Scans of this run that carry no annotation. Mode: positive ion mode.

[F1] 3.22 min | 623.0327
m/z: 623.031; 558.015; 541.006; 540.004; 477.985; 475.991; 457.979; 455.984; 415.965; 413.971; 393.964; 373.958; 351.952; 333.939; 331.943; 289.933
Relative: 999; 280; 84; 892; 345; 161; 48; 195; 101; 127; 169; 38; 76; 39; 79; 46

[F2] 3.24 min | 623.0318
m/z: 623.032; 558.016; 541.008; 540.004; 478.982; 477.986; 475.989; 457.982; 455.984; 415.965; 413.970; 393.964; 351.952; 331.944; 289.931
Relative: 999; 254; 89; 782; 36; 291; 185; 44; 150; 95; 103; 157; 66; 95; 47

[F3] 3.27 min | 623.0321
m/z: 623.032; 558.015; 541.007; 540.004; 477.986; 475.990; 457.977; 455.984; 415.967; 413.971; 395.958; 393.964; 353.945; 351.950; 331.944; 289.931
Relative: 999; 277; 91; 871; 298; 171; 44; 165; 100; 117; 53; 192; 40; 57; 75; 51

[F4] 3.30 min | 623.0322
m/z: 623.031; 558.015; 541.007; 540.004; 477.986; 475.991; 457.979; 455.983; 415.967; 413.971; 393.963; 351.952; 331.946; 289.934
Relative: 999; 261; 82; 843; 305; 159; 47; 144; 127; 96; 148; 67; 87; 38

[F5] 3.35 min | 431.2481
m/z: 431.250; 429.221; 247.130; 245.118; 245.056; 184.119; 166.066; 163.093; 149.073; 145.079; 125.072; 124.016; 123.030; 109.041; 107.059; 106.005; 83.018; 81.040
Relative: 370; 75; 152; 64; 51; 52; 57; 58; 57; 57; 137; 140; 999; 55; 83; 60; 72; 194

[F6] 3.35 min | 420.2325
m/z: 420.229; 418.216; 418.165; 400.202; 313.145; 275.160; 248.109; 247.106; 233.061; 227.045; 202.106; 155.062; 145.042; 132.055; 129.051; 128.047; 105.045; 100.049
Relative: 139; 602; 32; 60; 34; 45; 78; 267; 101; 38; 89; 32; 50; 44; 41; 999; 35; 196

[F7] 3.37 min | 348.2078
m/z: 348.208; 330.197; 304.181; 302.149; 287.172; 286.168; 284.139; 268.160; 266.126; 259.174; 258.172; 190.067; 174.058; 162.071; 161.062; 160.054; 148.053; 74.031
Relative: 999; 27; 124; 106; 123; 608; 91; 28; 39; 22; 128; 49; 93; 26; 37; 44; 24; 81

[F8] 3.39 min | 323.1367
m/z: 323.137; 317.077; 299.066; 278.091; 277.084; 259.072; 241.061; 223.048; 191.053; 173.041; 166.065; 145.042; 121.059; 120.057; 117.046; 105.042; 103.028; 91.026
Relative: 149; 117; 101; 101; 137; 111; 207; 96; 91; 90; 174; 121; 102; 999; 162; 120; 107; 218

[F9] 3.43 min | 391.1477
m/z: 391.150; 376.202; 376.122; 361.135; 305.098; 240.146; 229.142; 228.144; 221.084; 209.099; 204.141; 145.079; 124.014; 105.045; 104.044; 91.026; 86.068; 86.030
Relative: 643; 65; 238; 143; 80; 61; 65; 144; 73; 93; 398; 68; 124; 117; 999; 80; 94; 137

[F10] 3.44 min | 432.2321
m/z: 432.233; 430.233; 430.177; 429.282; 271.196; 270.194; 253.184; 252.181; 248.113; 184.114; 149.073; 129.049; 128.046; 125.070; 124.015; 123.027; 100.048; 86.068
Relative: 188; 95; 70; 98; 327; 999; 76; 409; 97; 113; 60; 88; 321; 70; 189; 56; 85; 101

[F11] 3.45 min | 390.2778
m/z: 388.240; 348.206; 276.168; 204.141; 105.045; 104.044; 86.032
Relative: 93; 42; 93; 103; 72; 999; 185

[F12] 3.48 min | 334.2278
m/z: 334.228; 291.203; 290.200; 290.159; 272.186; 174.106; 162.069; 160.092; 147.081; 146.075; 133.064; 132.057; 118.040
Relative: 999; 53; 387; 12; 32; 14; 51; 15; 12; 67; 14; 21; 26

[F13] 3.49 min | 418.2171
m/z: 418.216; 416.330; 401.207; 400.204; 372.208; 278.091; 274.097; 260.114; 248.110; 247.106; 203.109; 202.105; 199.118; 155.085; 132.043
Relative: 999; 18; 24; 150; 18; 25; 14; 23; 97; 441; 26; 149; 18; 18; 39

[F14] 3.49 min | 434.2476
m/z: 432.325; 432.236; 275.146; 249.090; 161.038; 160.040; 146.058; 144.080; 144.056; 142.028; 128.046; 124.015; 123.031; 116.081; 114.031; 98.067; 93.042; 84.016
Relative: 691; 320; 103; 113; 164; 207; 155; 999; 103; 127; 559; 618; 530; 349; 289; 206; 110; 100

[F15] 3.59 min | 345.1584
m/z: 345.158; 343.140; 315.151; 253.062; 239.085; 216.127; 185.029; 184.153; 165.074; 149.074; 144.970; 137.072; 119.059; 109.074; 107.022; 105.044; 91.027; 79.023
Relative: 999; 77; 76; 79; 71; 72; 70; 129; 61; 109; 77; 66; 62; 77; 75; 98; 90; 93

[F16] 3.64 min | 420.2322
m/z: 420.231; 402.220; 385.212; 384.210; 366.199; 356.212; 348.206; 330.197; 213.073; 187.057; 171.064; 170.061; 166.066; 161.037; 140.048; 100.049; 86.031; 74.030
Relative: 640; 57; 298; 999; 60; 45; 45; 91; 48; 47; 65; 323; 50; 49; 348; 57; 90; 181

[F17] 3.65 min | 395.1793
m/z: 395.180; 393.209; 393.166; 378.174; 377.170; 332.181; 330.170; 303.146; 291.140; 284.151; 212.065; 211.059; 209.043; 207.081; 191.061; 181.080; 131.064; 91.027
Relative: 835; 56; 61; 46; 146; 75; 53; 227; 52; 134; 90; 999; 191; 354; 49; 74; 56; 74

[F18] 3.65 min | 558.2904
m/z: 558.295; 428.257; 427.249; 426.244; 409.234; 408.235; 273.172; 136.040
Relative: 134; 59; 260; 999; 32; 70; 31; 140

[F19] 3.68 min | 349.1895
m/z: 349.188; 347.175; 330.193; 287.154; 277.085; 213.108; 186.083; 181.078; 175.057; 173.076; 157.043; 147.097; 145.043; 133.044; 129.044; 115.027; 105.042; 95.059
Relative: 999; 107; 65; 73; 104; 69; 75; 77; 82; 76; 109; 73; 121; 65; 79; 65; 98; 65

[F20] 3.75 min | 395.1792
m/z: 395.179; 377.169; 332.186; 331.179; 304.151; 303.146; 212.063; 211.059; 208.087; 207.082
Relative: 680; 117; 107; 147; 58; 358; 107; 999; 80; 574

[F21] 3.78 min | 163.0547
m/z: 131.025; 116.034; 115.029; 105.043; 105.017; 104.036; 103.028; 102.020; 99.990; 97.940; 95.022; 93.006; 91.027; 89.010; 79.025; 78.016; 77.008; 65.008
Relative: 181; 145; 999; 99; 368; 92; 508; 180; 81; 74; 212; 122; 443; 117; 226; 131; 360; 73

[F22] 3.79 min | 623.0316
m/z: 623.031; 558.016; 541.006; 540.004; 477.986; 475.990; 457.978; 455.984; 415.967; 413.973; 393.963; 351.950; 331.945; 325.132; 289.933
Relative: 999; 274; 100; 846; 321; 176; 46; 144; 108; 93; 177; 61; 64; 38; 39

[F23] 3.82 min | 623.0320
m/z: 623.032; 558.014; 541.005; 540.003; 477.985; 475.988; 455.983; 415.968; 413.971; 393.964; 353.220; 351.950; 331.944; 325.130; 295.215; 289.931; 277.205
Relative: 999; 271; 99; 809; 321; 163; 155; 102; 126; 140; 76; 55; 97; 47; 41; 67; 50

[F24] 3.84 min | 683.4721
m/z: 354.224; 353.221; 352.209; 351.206
Relative: 209; 999; 76; 321

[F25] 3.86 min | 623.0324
m/z: 623.031; 558.015; 541.003; 540.004; 477.986; 475.990; 457.977; 455.983; 415.966; 413.971; 395.957; 393.965; 353.948; 351.951; 331.944; 289.931
Relative: 999; 301; 66; 884; 294; 149; 46; 151; 116; 107; 42; 158; 40; 54; 73; 47

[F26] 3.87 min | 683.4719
m/z: 681.427; 681.349; 680.382; 666.355; 664.354; 622.028; 367.161; 359.174; 359.136; 358.155; 354.220; 353.223; 352.208; 351.204; 349.187; 347.175; 327.139; 86.033
Relative: 125; 167; 117; 160; 249; 847; 113; 209; 276; 175; 144; 929; 601; 999; 201; 152; 114; 133

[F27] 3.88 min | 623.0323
m/z: 623.032; 558.015; 541.006; 540.004; 478.984; 477.985; 475.989; 457.978; 455.982; 415.965; 413.972; 393.964; 353.946; 351.952; 331.944; 290.915; 289.931; 269.924
Relative: 999; 285; 104; 920; 45; 354; 225; 62; 155; 102; 112; 179; 40; 77; 88; 47; 57; 45

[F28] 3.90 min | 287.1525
m/z: 287.151; 171.060; 159.059; 158.052; 157.043; 155.063; 155.039; 145.043; 143.063; 141.047; 131.061; 129.046; 128.038; 119.061; 117.045; 116.036; 115.029; 91.027
Relative: 400; 386; 536; 583; 999; 223; 182; 430; 190; 386; 419; 407; 256; 221; 504; 264; 589; 610

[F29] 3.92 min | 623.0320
m/z: 623.032; 558.016; 541.005; 540.003; 477.986; 475.989; 455.983; 415.966; 413.967; 393.963; 351.952; 331.945; 289.933
Relative: 999; 275; 89; 844; 342; 219; 155; 116; 107; 179; 62; 81; 54

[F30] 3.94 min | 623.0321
m/z: 623.031; 558.016; 541.008; 540.004; 477.985; 475.990; 457.981; 455.982; 415.967; 413.972; 395.960; 393.964; 373.959; 353.947; 351.951; 331.944; 290.915; 289.931
Relative: 999; 277; 67; 940; 372; 194; 56; 180; 129; 143; 50; 207; 44; 58; 68; 114; 46; 60

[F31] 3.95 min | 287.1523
m/z: 159.058; 158.050; 157.044; 155.065; 145.043; 143.063; 141.047; 131.062; 131.025; 130.053; 129.046; 128.038; 117.045; 116.036; 115.029; 105.044; 91.026; 81.004
Relative: 143; 79; 147; 80; 641; 128; 119; 207; 136; 111; 385; 192; 412; 245; 999; 215; 636; 88

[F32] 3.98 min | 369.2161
m/z: 369.217; 367.201; 352.236; 293.123; 287.105; 282.128; 281.124; 277.205; 263.113; 251.112; 236.120; 235.116; 221.100; 209.096; 195.083; 163.090; 137.072; 119.059
Relative: 52; 167; 40; 47; 41; 116; 999; 44; 41; 45; 44; 125; 63; 135; 59; 47; 41; 59

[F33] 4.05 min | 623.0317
m/z: 623.032; 558.015; 541.006; 540.004; 477.984; 475.989; 457.980; 455.984; 415.967; 413.971; 395.959; 393.964; 351.952; 331.944; 289.932
Relative: 999; 282; 77; 831; 312; 169; 42; 149; 123; 119; 43; 151; 78; 103; 51

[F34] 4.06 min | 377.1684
m/z: 377.169; 375.165; 362.145; 285.133; 273.130; 271.115; 250.128; 246.097; 232.092; 199.091; 185.074; 173.074; 171.078; 153.010; 117.006; 105.044; 103.996; 81.040
Relative: 999; 34; 39; 75; 48; 86; 40; 32; 41; 41; 38; 51; 39; 41; 46; 48; 32; 36

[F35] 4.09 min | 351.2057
m/z: 351.206; 349.189; 333.194; 301.124; 291.145; 283.111; 223.119; 193.102; 181.064; 173.041; 171.095; 159.060; 149.075; 133.078; 133.043; 107.025; 91.024; 82.012
Relative: 999; 161; 39; 60; 32; 34; 31; 77; 81; 34; 32; 31; 52; 31; 41; 29; 29; 27

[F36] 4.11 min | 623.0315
m/z: 623.032; 558.016; 541.005; 540.005; 477.985; 475.990; 457.977; 455.983; 415.967; 413.970; 393.962; 353.943; 351.952; 331.944
Relative: 999; 242; 85; 798; 274; 148; 41; 128; 110; 93; 157; 36; 63; 92

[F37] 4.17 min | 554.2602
m/z: 552.370; 552.307; 551.365; 536.301; 512.286; 511.286; 510.283; 493.265; 492.270; 423.221; 422.212; 401.219; 383.207; 367.235; 266.159; 148.039; 136.038; 132.056
Relative: 136; 98; 218; 94; 67; 100; 266; 96; 194; 154; 636; 93; 86; 163; 72; 751; 999; 71

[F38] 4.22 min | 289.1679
m/z: 289.167; 242.232; 169.082; 161.075; 159.059; 147.058; 145.078; 145.042; 143.063; 131.061; 129.045; 128.039; 119.061; 117.045; 109.002; 105.043; 95.022; 91.027
Relative: 637; 247; 184; 708; 428; 999; 188; 259; 269; 332; 497; 215; 222; 296; 294; 319; 310; 282

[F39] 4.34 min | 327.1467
m/z: 327.147; 231.076; 229.059; 213.062; 161.075; 149.076; 145.080; 133.077; 131.062; 129.047; 119.060; 117.045; 109.076; 109.041; 95.058; 95.021; 93.044; 81.040
Relative: 999; 74; 75; 65; 62; 65; 69; 113; 75; 63; 77; 74; 74; 85; 134; 61; 136; 65

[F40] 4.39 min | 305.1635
m/z: 287.154; 259.154; 189.073; 177.072; 175.056; 159.060; 149.037; 145.042; 143.063; 133.043; 131.062; 129.047; 125.036; 123.019; 119.060; 105.044; 99.017; 91.026
Relative: 999; 353; 441; 404; 475; 327; 333; 824; 333; 304; 329; 318; 627; 363; 315; 483; 969; 435

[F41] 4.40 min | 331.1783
m/z: 331.178; 329.163; 271.075; 253.062; 247.073; 231.074; 229.059; 225.065; 214.067; 213.061; 211.046; 195.081; 195.054; 133.077; 123.058; 105.043; 95.058; 91.026
Relative: 999; 60; 32; 39; 83; 61; 60; 24; 28; 49; 60; 24; 47; 32; 25; 41; 50; 31

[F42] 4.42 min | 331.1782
m/z: 331.177; 329.162; 231.073; 230.062; 229.060; 211.047; 207.082; 195.050; 163.092; 147.097; 125.072; 117.046; 109.074; 105.042; 95.058; 93.042; 91.026; 79.026
Relative: 999; 77; 28; 29; 54; 44; 34; 30; 35; 35; 56; 29; 32; 31; 47; 42; 49; 35

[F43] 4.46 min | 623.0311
m/z: 623.031; 558.015; 541.007; 540.004; 477.985; 475.990; 457.978; 455.984; 415.964; 413.972; 393.966; 353.948; 351.952; 335.209; 333.940; 331.945; 329.947; 289.932
Relative: 999; 223; 90; 924; 300; 155; 63; 172; 116; 108; 152; 49; 59; 82; 43; 107; 40; 52

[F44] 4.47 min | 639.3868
m/z: 637.386; 337.222; 336.213; 335.210; 334.197; 333.195; 332.182; 331.178; 330.169; 329.162; 327.145
Relative: 65; 65; 169; 999; 59; 232; 63; 360; 38; 157; 76

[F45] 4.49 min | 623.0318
m/z: 623.033; 558.015; 541.005; 540.004; 477.986; 475.990; 455.984; 415.966; 413.970; 393.965; 351.952; 336.213; 335.209; 331.944; 277.204; 165.107; 151.090; 147.095
Relative: 999; 230; 83; 850; 284; 161; 141; 109; 90; 140; 48; 59; 304; 73; 150; 73; 87; 69

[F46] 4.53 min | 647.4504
m/z: 337.218; 336.213; 335.210; 333.187; 332.182; 331.178
Relative: 36; 227; 999; 35; 153; 179

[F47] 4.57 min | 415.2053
m/z: 413.283; 345.133; 327.116; 289.103; 145.041; 135.056; 124.016; 120.064; 119.061; 115.028; 107.059; 91.029
Relative: 35; 56; 46; 43; 31; 135; 96; 98; 999; 56; 146; 37

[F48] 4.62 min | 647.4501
m/z: 645.360; 363.206; 361.222; 361.190; 359.207; 359.172; 358.193; 358.160; 357.194; 357.159; 337.221; 336.214; 335.209; 312.153; 311.151; 183.023
Relative: 37; 80; 45; 67; 38; 87; 55; 78; 158; 407; 47; 260; 999; 128; 643; 74

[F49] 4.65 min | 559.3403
m/z: 559.341; 541.331; 269.119; 255.103; 243.102; 233.081; 231.101; 229.086; 219.099; 217.084; 205.084; 203.069; 193.082; 179.066; 167.065; 155.063; 143.063; 129.046
Relative: 999; 511; 568; 539; 705; 519; 626; 853; 510; 610; 843; 665; 596; 695; 539; 558; 625; 667

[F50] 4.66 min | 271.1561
m/z: 271.156; 159.060; 155.063; 147.058; 145.078; 145.042; 143.063; 141.047; 133.041; 131.062; 129.046; 128.038; 119.061; 117.045; 115.029; 105.044; 91.026; 81.004
Relative: 186; 280; 209; 320; 197; 950; 316; 227; 287; 416; 439; 334; 257; 999; 282; 461; 432; 197

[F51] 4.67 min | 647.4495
m/z: 357.193; 336.213; 335.210; 333.194
Relative: 61; 201; 999; 107

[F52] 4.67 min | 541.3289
m/z: 541.331; 527.351; 399.224; 359.193; 317.180; 269.120; 259.135; 257.119; 243.100; 242.093; 233.116; 229.084; 219.100; 217.084; 205.085; 193.084; 181.081; 167.065
Relative: 999; 209; 159; 187; 196; 260; 164; 193; 262; 166; 173; 229; 204; 175; 265; 260; 164; 190

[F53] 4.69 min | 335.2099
m/z: 335.209; 333.194; 333.131; 317.205; 294.231; 263.155; 221.065; 193.081; 179.081; 176.128; 170.088; 152.040; 129.045; 128.040; 107.059; 95.058; 93.044; 91.027
Relative: 999; 467; 70; 50; 28; 24; 22; 21; 25; 27; 21; 23; 24; 34; 24; 27; 27; 37

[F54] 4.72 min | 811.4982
m/z: 811.498; 793.479; 669.392; 653.364; 539.304; 526.289; 525.275; 511.258; 505.215; 499.292; 497.286; 487.258; 481.232; 383.171; 351.206; 335.210; 333.188; 128.038
Relative: 999; 183; 158; 177; 206; 170; 153; 187; 359; 190; 210; 214; 164; 155; 162; 313; 167; 177

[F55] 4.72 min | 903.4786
m/z: 901.372; 617.314; 616.304; 615.300; 598.292; 597.289; 579.279; 365.156; 363.139; 348.148; 347.143; 346.132; 345.128; 329.134; 328.122; 327.118; 309.104; 289.100
Relative: 123; 115; 114; 282; 81; 219; 154; 127; 247; 61; 348; 243; 999; 152; 150; 521; 180; 132

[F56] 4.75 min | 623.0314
m/z: 623.031; 558.014; 541.006; 540.003; 477.985; 475.989; 455.983; 415.965; 413.969; 393.963; 351.952; 335.210; 334.197; 333.193; 331.945; 331.178; 311.151; 291.928
Relative: 999; 261; 101; 771; 319; 146; 113; 116; 113; 158; 64; 81; 67; 418; 73; 44; 68; 51

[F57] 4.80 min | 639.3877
m/z: 363.139; 351.204; 349.225; 349.192; 347.120; 335.211; 333.193; 332.180; 331.178; 330.166; 329.162; 329.109; 325.131
Relative: 44; 59; 31; 63; 113; 147; 177; 233; 999; 107; 420; 70; 148

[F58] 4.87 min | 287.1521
m/z: 287.151; 171.060; 159.058; 158.051; 157.044; 145.042; 143.063; 141.047; 131.062; 129.046; 128.038; 117.046; 116.037; 115.029; 107.023; 105.044; 91.026; 81.005
Relative: 347; 175; 669; 999; 783; 395; 153; 220; 238; 739; 282; 376; 163; 561; 257; 193; 382; 152

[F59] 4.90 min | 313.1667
m/z: 313.167; 295.206; 294.204; 293.199; 282.075; 237.131; 181.099; 145.080; 135.058; 123.059; 121.077; 121.040; 107.059; 107.021; 99.054; 95.059; 93.042; 79.025
Relative: 610; 87; 160; 999; 92; 112; 65; 79; 63; 67; 56; 103; 93; 64; 69; 55; 96; 61

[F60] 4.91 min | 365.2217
m/z: 365.222; 363.241; 291.180; 267.078; 195.091; 187.056; 163.056; 161.079; 158.975; 145.082; 129.046; 121.076; 121.005; 119.026; 115.029; 109.074; 105.043; 91.025
Relative: 999; 77; 111; 63; 65; 72; 87; 72; 61; 83; 75; 83; 63; 78; 64; 64; 87; 95

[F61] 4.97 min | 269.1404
m/z: 269.140; 185.077; 185.041; 183.062; 171.060; 167.065; 165.049; 159.059; 158.051; 157.044; 155.064; 145.042; 143.063; 141.047; 129.046; 128.038; 115.029; 91.026
Relative: 708; 202; 200; 219; 999; 210; 215; 195; 394; 369; 271; 390; 205; 290; 414; 467; 323; 239

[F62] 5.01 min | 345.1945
m/z: 345.194; 343.184; 287.151; 269.144; 221.093; 209.097; 181.085; 167.068; 161.076; 143.061; 142.055; 131.062; 128.039; 123.053; 115.029; 99.016; 91.027; 79.024
Relative: 999; 77; 189; 67; 66; 53; 47; 50; 45; 84; 70; 77; 62; 55; 63; 46; 80; 55

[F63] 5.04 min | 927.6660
m/z: 633.431; 632.428; 631.424; 614.418; 613.414; 596.406; 595.403; 371.203; 354.195; 353.191; 341.197; 337.184; 336.183; 335.180; 333.134; 317.169
Relative: 39; 172; 399; 86; 205; 40; 109; 70; 176; 882; 239; 31; 195; 999; 119; 171

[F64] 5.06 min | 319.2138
m/z: 319.213; 317.249; 317.168; 301.204; 251.120; 242.072; 224.058; 190.034; 175.058; 128.961; 115.030; 110.949; 107.060; 105.040; 97.939; 93.040; 83.056; 81.042
Relative: 999; 50; 462; 227; 51; 60; 150; 55; 47; 49; 47; 97; 45; 43; 48; 52; 60; 70

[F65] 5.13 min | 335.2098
m/z: 335.212; 333.166; 295.233; 294.231; 292.215; 277.216; 276.219; 259.190; 208.084; 207.082; 161.112; 135.093; 107.059; 105.042; 95.057; 93.043; 91.024; 81.042
Relative: 87; 292; 117; 390; 90; 58; 170; 58; 68; 999; 67; 85; 57; 79; 92; 83; 60; 59

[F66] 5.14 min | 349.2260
m/z: 349.226; 347.192; 333.165; 271.094; 249.130; 211.051; 199.010; 195.083; 189.106; 180.975; 161.078; 131.064; 121.074; 119.061; 117.026
Relative: 999; 34; 46; 30; 34; 36; 27; 105; 30; 43; 27; 31; 31; 38; 32

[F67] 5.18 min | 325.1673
m/z: 325.166; 295.177; 294.173; 210.110; 197.098; 196.094; 194.079; 184.092; 183.084; 182.077; 181.069; 180.062; 170.077; 169.068; 168.061; 167.054; 130.043; 128.038
Relative: 72; 61; 233; 58; 67; 172; 48; 159; 431; 999; 93; 68; 90; 51; 162; 76; 53; 67

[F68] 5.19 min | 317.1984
m/z: 317.198; 169.082; 168.073; 167.065; 157.079; 155.064; 155.039; 154.057; 143.063; 142.054; 141.047; 131.061; 129.046; 128.038; 117.044; 115.029; 105.043; 91.026
Relative: 999; 126; 70; 62; 58; 201; 108; 62; 188; 174; 291; 77; 376; 714; 82; 209; 61; 122

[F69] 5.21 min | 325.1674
m/z: 295.176; 294.174; 210.112; 197.099; 196.094; 194.078; 184.093; 183.084; 182.078; 181.069; 180.062; 170.077; 169.068; 168.060; 167.053; 156.059; 130.042; 128.038
Relative: 54; 187; 52; 50; 180; 42; 141; 361; 999; 73; 71; 64; 43; 170; 75; 44; 60; 75

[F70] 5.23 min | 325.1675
m/z: 325.169; 294.173; 197.100; 196.094; 184.092; 183.084; 182.077; 181.070; 180.062; 170.080; 169.067; 168.059; 167.058; 155.061; 130.041; 129.046; 128.038; 117.033
Relative: 102; 145; 73; 109; 157; 489; 999; 110; 73; 90; 75; 147; 53; 51; 86; 84; 110; 55

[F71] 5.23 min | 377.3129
m/z: 377.312; 253.179; 252.172; 251.164; 237.148; 211.132; 199.129; 197.115; 183.098; 171.096; 159.096; 158.084; 157.080; 155.064; 149.110; 142.055; 81.040; 69.039
Relative: 699; 185; 186; 146; 123; 97; 73; 121; 99; 75; 588; 125; 999; 72; 98; 87; 100; 95

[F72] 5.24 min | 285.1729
m/z: 169.079; 167.065; 157.079; 155.064; 155.039; 154.056; 153.048; 143.063; 142.055; 141.047; 130.050; 129.046; 128.038; 117.044; 115.029; 105.043; 91.026; 79.025
Relative: 216; 110; 199; 306; 133; 105; 66; 466; 254; 354; 103; 673; 999; 117; 219; 99; 191; 69

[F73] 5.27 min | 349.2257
m/z: 349.226; 347.158; 333.166; 277.203; 249.207; 235.112; 163.128; 151.090; 149.110; 147.094; 145.082; 121.074; 119.059; 109.073; 97.037; 95.057; 93.039; 83.020
Relative: 999; 72; 90; 460; 236; 67; 73; 93; 152; 147; 70; 72; 121; 95; 183; 148; 82; 92

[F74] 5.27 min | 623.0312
m/z: 623.032; 558.016; 541.005; 540.004; 477.986; 475.989; 457.979; 455.985; 415.966; 413.970; 393.964; 353.947; 351.953; 331.944; 325.168; 321.228; 289.931; 269.924
Relative: 999; 287; 113; 936; 323; 196; 56; 186; 107; 119; 152; 43; 72; 90; 90; 45; 44; 43

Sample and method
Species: Hydnum umbilicatum
Acquired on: impact HD
Material: mushroom fruiting body tissue
Extract: methanol
Setting: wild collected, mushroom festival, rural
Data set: Mount Pisgah Mushrooms 2019 Samples
Keywords: Mushrooms, Mount Pisgah
